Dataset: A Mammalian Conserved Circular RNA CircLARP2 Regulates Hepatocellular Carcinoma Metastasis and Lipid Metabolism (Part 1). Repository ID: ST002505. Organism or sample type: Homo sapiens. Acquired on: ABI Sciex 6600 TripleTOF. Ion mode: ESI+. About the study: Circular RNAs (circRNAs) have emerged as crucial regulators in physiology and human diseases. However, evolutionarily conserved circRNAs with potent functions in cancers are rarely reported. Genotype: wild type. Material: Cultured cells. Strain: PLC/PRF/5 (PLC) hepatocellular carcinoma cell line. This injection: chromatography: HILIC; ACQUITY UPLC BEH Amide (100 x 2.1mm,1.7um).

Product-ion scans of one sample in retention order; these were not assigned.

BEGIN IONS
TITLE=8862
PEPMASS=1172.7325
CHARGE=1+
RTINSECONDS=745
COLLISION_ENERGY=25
261.028 512
279.038 740
321.048 193
423.080 999
490.355 170
652.408 615
969.703 611
1010.686 555
END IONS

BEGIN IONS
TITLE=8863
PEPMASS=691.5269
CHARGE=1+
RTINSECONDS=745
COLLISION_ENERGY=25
184.073 44
185.077 8
341.304 20
351.228 35
363.286 5
385.274 6
407.254 23
691.525 999
END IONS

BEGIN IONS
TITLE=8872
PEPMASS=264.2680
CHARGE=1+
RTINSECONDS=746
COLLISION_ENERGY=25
82.066 13
264.268 999
END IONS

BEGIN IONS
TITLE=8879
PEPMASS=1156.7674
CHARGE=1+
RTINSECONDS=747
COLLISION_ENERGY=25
994.713 94
1156.766 999
END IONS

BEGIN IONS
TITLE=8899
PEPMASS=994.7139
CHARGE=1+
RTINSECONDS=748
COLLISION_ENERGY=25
184.073 15
365.104 8
737.542 11
796.614 13
832.662 7
858.591 8
994.713 999
END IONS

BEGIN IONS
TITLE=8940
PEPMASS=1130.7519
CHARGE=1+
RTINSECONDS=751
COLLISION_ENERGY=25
968.698 99
1130.750 999
END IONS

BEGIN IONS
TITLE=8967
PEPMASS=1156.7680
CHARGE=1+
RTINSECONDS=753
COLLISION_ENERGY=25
994.713 102
1156.766 999
END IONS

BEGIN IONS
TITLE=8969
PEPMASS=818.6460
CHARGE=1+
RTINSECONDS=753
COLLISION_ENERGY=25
184.073 45
818.645 999
END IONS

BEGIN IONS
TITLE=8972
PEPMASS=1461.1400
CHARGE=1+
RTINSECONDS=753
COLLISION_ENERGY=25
81.070 47
83.086 35
95.086 52
97.065 22
97.101 31
109.101 34
121.101 43
135.117 39
265.252 24
279.268 25
294.315 33
307.299 66
308.301 26
313.273 42
339.289 999
340.292 341
364.260 153
365.264 41
367.320 397
368.323 164
392.292 367
393.295 125
589.554 109
590.558 106
730.572 42
731.575 40
END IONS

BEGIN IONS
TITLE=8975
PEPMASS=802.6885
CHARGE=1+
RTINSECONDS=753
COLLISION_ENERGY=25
86.097 34
184.073 999
185.076 168
186.077 48
END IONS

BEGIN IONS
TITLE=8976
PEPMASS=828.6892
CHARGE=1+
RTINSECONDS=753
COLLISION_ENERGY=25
86.097 39
184.073 999
185.077 50
264.268 26
282.279 39
300.289 34
630.616 21
648.627 170
666.639 53
END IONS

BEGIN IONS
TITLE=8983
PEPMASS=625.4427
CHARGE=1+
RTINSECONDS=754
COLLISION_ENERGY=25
312.298 5
340.352 5
485.286 10
625.440 999
END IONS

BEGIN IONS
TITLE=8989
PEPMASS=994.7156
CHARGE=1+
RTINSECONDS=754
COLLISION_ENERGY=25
184.073 49
832.660 16
994.713 999
END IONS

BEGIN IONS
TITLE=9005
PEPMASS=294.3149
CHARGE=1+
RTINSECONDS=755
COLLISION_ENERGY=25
84.081 13
294.315 999
END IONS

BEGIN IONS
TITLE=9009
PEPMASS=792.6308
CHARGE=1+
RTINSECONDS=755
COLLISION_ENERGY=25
86.097 8
184.073 175
185.076 14
186.078 7
250.253 6
252.268 15
262.252 56
264.268 143
282.279 12
600.605 6
612.606 22
614.621 8
630.619 12
651.534 10
733.511 6
792.631 999
END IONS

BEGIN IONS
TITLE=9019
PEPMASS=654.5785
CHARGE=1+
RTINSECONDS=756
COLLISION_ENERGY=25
654.578 999
END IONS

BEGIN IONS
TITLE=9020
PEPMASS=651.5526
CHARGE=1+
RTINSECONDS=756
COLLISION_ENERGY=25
633.635 14
651.550 999
END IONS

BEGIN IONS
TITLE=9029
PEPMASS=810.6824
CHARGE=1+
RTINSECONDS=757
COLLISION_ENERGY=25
81.070 24
86.097 158
95.086 27
146.982 280
184.073 999
222.097 41
252.268 44
262.253 64
263.236 37
264.268 406
280.263 181
282.279 56
298.274 42
368.388 44
383.351 54
410.398 87
605.546 75
612.607 47
626.591 27
627.534 121
627.580 148
630.617 185
648.629 34
669.582 127
751.570 274
792.668 40
END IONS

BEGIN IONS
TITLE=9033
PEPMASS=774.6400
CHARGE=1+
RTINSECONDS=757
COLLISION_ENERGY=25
86.097 25
184.073 999
774.650 71
END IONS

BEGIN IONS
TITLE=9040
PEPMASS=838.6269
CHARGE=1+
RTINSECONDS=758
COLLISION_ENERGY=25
81.070 21
86.097 408
87.100 24
95.086 33
146.981 982
162.956 53
184.073 837
185.077 23
633.580 309
653.609 99
654.606 185
655.562 784
778.599 94
779.569 841
838.635 999
END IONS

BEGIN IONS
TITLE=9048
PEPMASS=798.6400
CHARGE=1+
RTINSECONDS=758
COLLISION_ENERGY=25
86.097 36
184.073 999
657.581 44
798.636 59
END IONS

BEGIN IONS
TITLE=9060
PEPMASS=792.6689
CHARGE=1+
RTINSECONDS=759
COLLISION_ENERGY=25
86.097 38
162.955 47
184.073 968
185.076 188
186.077 73
252.268 109
262.252 42
264.268 999
282.279 85
600.609 32
612.606 94
614.623 40
630.617 60
END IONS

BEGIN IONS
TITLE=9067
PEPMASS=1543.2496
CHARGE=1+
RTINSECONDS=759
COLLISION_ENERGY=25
86.097 22
184.073 999
813.683 72
END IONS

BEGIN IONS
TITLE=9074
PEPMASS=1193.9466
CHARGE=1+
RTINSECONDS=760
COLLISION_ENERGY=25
184.073 51
591.495 605
625.442 999
END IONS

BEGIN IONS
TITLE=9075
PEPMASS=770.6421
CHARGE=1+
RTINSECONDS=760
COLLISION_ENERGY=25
86.097 56
146.982 30
184.073 999
236.236 39
250.252 86
264.268 29
565.554 27
590.586 29
629.548 24
711.528 87
END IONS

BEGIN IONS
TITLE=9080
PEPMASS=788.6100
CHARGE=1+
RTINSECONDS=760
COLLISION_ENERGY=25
86.097 28
184.073 999
185.076 80
END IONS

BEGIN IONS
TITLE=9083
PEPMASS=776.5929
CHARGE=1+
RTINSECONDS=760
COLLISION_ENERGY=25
86.097 23
146.981 123
184.073 655
185.076 142
186.077 44
612.607 27
652.599 999
776.591 538
END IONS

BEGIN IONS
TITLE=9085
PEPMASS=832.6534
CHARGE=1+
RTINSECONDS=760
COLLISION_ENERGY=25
86.097 157
104.107 38
184.073 999
264.268 53
390.373 57
426.319 32
441.335 41
517.851 94
518.354 29
612.606 305
613.610 64
630.617 185
631.620 42
647.595 22
766.539 24
792.557 80
803.120 143
803.621 79
832.657 486
END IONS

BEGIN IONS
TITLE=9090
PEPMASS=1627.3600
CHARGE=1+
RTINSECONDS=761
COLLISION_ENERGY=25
86.097 35
184.073 999
185.076 58
813.682 46
814.686 44
END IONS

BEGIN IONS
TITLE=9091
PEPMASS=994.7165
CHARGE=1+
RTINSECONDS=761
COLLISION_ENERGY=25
184.073 16
832.661 8
994.713 999
END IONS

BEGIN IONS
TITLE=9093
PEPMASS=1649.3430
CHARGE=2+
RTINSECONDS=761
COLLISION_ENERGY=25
86.097 154
146.981 34
184.073 38
198.089 59
652.599 402
653.602 292
776.591 719
777.594 578
835.664 999
836.667 923
837.671 31
1649.343 126
END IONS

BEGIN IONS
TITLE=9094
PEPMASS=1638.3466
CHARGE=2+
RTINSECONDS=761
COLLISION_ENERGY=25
86.097 142
104.107 176
184.073 999
185.076 46
198.088 198
509.862 22
612.605 42
630.617 52
631.621 24
652.598 44
653.603 23
776.590 80
777.593 47
795.635 29
813.682 47
814.683 30
824.664 81
825.169 114
825.665 86
835.664 105
836.667 62
916.704 26
959.645 46
960.646 40
1231.019 23
1231.493 83
1231.994 92
1232.492 32
END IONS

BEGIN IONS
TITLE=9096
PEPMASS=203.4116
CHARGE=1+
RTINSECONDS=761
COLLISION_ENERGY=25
78.322 999
83.283 950
END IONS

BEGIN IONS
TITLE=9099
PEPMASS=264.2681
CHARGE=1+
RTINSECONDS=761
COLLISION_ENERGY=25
82.065 16
264.268 999
END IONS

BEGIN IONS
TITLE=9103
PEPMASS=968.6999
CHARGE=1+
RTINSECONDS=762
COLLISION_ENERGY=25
184.073 7
806.646 9
968.697 999
END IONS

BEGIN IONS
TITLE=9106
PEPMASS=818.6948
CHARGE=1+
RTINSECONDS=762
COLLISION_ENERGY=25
86.097 37
184.073 999
185.076 251
186.077 127
END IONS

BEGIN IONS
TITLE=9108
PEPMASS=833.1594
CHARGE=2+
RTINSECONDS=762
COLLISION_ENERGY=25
86.097 163
104.107 38
184.073 999
185.076 38
264.268 44
390.372 49
426.318 26
517.851 115
518.353 66
612.606 295
613.610 120
630.617 236
631.620 101
766.540 23
792.556 63
793.558 30
803.119 151
803.620 188
804.120 72
833.157 779
916.548 34
975.621 299
976.625 162
977.627 22
END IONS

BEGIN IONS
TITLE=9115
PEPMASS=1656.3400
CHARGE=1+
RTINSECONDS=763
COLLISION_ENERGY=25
86.097 38
184.073 999
185.076 57
813.682 23
814.685 25
842.661 43
843.664 45
END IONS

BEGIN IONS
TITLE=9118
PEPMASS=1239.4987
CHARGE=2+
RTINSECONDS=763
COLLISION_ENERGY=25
86.097 234
104.107 282
184.073 215
198.089 191
264.268 41
390.371 29
426.316 28
517.851 173
518.353 93
612.606 259
613.610 77
630.617 270
631.621 100
792.558 45
793.554 20
803.120 211
803.620 185
804.119 44
832.656 980
833.157 999
833.656 279
916.551 33
924.191 73
924.687 80
925.182 20
975.621 360
976.624 146
1239.494 881
END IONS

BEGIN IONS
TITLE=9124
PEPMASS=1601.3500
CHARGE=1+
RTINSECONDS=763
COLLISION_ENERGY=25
86.097 34
184.073 999
185.076 58
813.682 20
END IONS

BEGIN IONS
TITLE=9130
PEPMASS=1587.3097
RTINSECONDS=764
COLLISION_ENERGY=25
86.097 34
184.073 999
185.076 22
774.634 93
813.683 31
1587.311 22
END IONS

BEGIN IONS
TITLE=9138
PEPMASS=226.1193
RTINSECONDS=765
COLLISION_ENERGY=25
86.097 73
125.000 55
184.073 999
226.120 532
END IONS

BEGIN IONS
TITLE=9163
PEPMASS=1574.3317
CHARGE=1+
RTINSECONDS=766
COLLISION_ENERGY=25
86.097 31
184.073 999
787.667 90
END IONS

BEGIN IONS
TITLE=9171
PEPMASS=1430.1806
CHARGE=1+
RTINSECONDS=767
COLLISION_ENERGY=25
86.097 202
146.981 81
301.858 25
626.582 148
652.598 919
653.596 20
750.576 206
776.591 942
809.648 197
835.665 999
END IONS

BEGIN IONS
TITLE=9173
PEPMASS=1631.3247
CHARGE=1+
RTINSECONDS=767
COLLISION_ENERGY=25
86.097 39
184.073 999
185.076 118
186.077 22
817.649 31
1631.322 21
END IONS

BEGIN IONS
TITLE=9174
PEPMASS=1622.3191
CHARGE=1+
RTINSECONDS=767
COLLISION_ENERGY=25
86.097 297
104.107 39
146.981 125
184.073 103
198.088 107
626.583 690
627.587 29
652.599 783
653.601 33
750.575 877
751.579 33
776.591 854
777.594 39
809.648 989
810.651 43
835.664 999
836.665 52
1622.321 68
END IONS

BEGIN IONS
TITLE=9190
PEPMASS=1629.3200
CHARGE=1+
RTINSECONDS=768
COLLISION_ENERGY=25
86.097 38
104.107 20
184.073 999
185.076 29
813.682 24
816.646 43
842.661 35
1629.323 21
END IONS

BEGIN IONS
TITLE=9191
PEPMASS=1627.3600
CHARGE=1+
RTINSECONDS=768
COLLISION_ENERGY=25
86.097 38
104.107 21
184.073 999
185.076 57
813.682 43
814.685 44
END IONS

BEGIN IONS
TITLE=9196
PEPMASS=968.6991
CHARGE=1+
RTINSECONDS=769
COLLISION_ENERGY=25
184.073 13
264.268 19
278.283 6
806.642 9
968.698 999
END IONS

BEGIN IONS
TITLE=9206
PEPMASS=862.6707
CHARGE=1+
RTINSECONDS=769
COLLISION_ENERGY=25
86.097 74
146.981 29
184.073 999
678.614 30
679.618 239
803.611 186
862.680 166
END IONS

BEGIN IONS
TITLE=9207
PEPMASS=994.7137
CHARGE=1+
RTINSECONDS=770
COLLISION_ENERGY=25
184.073 17
832.656 8
994.713 999
END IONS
